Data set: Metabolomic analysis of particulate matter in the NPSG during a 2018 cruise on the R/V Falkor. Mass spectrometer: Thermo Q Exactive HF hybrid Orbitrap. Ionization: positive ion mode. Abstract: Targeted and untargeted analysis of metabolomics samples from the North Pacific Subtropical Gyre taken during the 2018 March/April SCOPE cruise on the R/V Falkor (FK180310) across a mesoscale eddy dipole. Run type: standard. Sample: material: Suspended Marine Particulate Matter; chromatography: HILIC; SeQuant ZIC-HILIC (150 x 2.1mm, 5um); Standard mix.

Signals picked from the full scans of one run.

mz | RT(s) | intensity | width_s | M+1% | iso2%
133.101 | 670 | 4.5e4 | 9 | - | -
119.090 | 670 | 4.3e4 | 14 | - | -
438.568 | 670 | 4.0e4 | 9 | - | -
238.052 | 671 | 9.6e4 | 11 | - | -
182.045 | 671 | 8.1e4 | 115 | - | -
101.028 | 671 | 7.1e4 | 41 | - | -
140.997 | 671 | 6.1e4 | 86 | - | -
112.087 | 671 | 4.7e4 | 15 | - | -
182.060 | 671 | 4.6e4 | 8 | - | -
149.096 | 671 | 4.6e4 | 21 | - | -
255.123 | 671 | 4.5e4 | 27 | - | -
76.040 | 672 | 2.2e5 | 12 | - | -
221.088 | 672 | 5.9e4 | 6 | - | -
264.144 | 672 | 4.8e4 | 24 | - | -
123.964 | 672 | 4.3e4 | 30 | - | -
158.154 | 672 | 3.9e4 | 16 | - | -
169.046 | 673 | 9.2e4 | 10 | - | -
88.040 | 673 | 8.1e4 | 13 | - | -
140.082 | 673 | 7.3e4 | 108 | - | -
167.093 | 673 | 7.1e4 | 105 | - | -
264.090 | 673 | 6.6e4 | 42 | - | -
250.052 | 673 | 5.7e4 | 9 | - | -
72.081 | 674 | 1.6e5 | 13 | - | -
201.028 | 674 | 1.1e5 | 21 | - | -
210.072 | 674 | 9.3e4 | 11 | - | -
128.082 | 675 | 5.3e4 | 30 | - | -
241.155 | 675 | 4.7e4 | 44 | - | -
197.154 | 675 | 4.3e4 | 6 | - | -
364.233 | 675 | 3.9e4 | 20 | - | -
278.212 | 675 | 3.9e4 | 12 | - | -
316.000 | 676 | 9.0e4 | 136 | - | -
318.112 | 676 | 9.0e4 | 167 | - | -
225.038 | 676 | 7.4e4 | 18 | - | -
96.056 | 676 | 5.5e4 | 16 | - | -
178.123 | 676 | 4.9e4 | 9 | - | -
647.884 | 676 | 4.9e4 | 18 | - | -
151.098 | 676 | 4.6e4 | 9 | - | -
111.067 | 676 | 4.4e4 | 25 | - | -
363.089 | 677 | 1.0e5 | 23 | - | -
396.005 | 677 | 5.3e4 | 30 | - | -
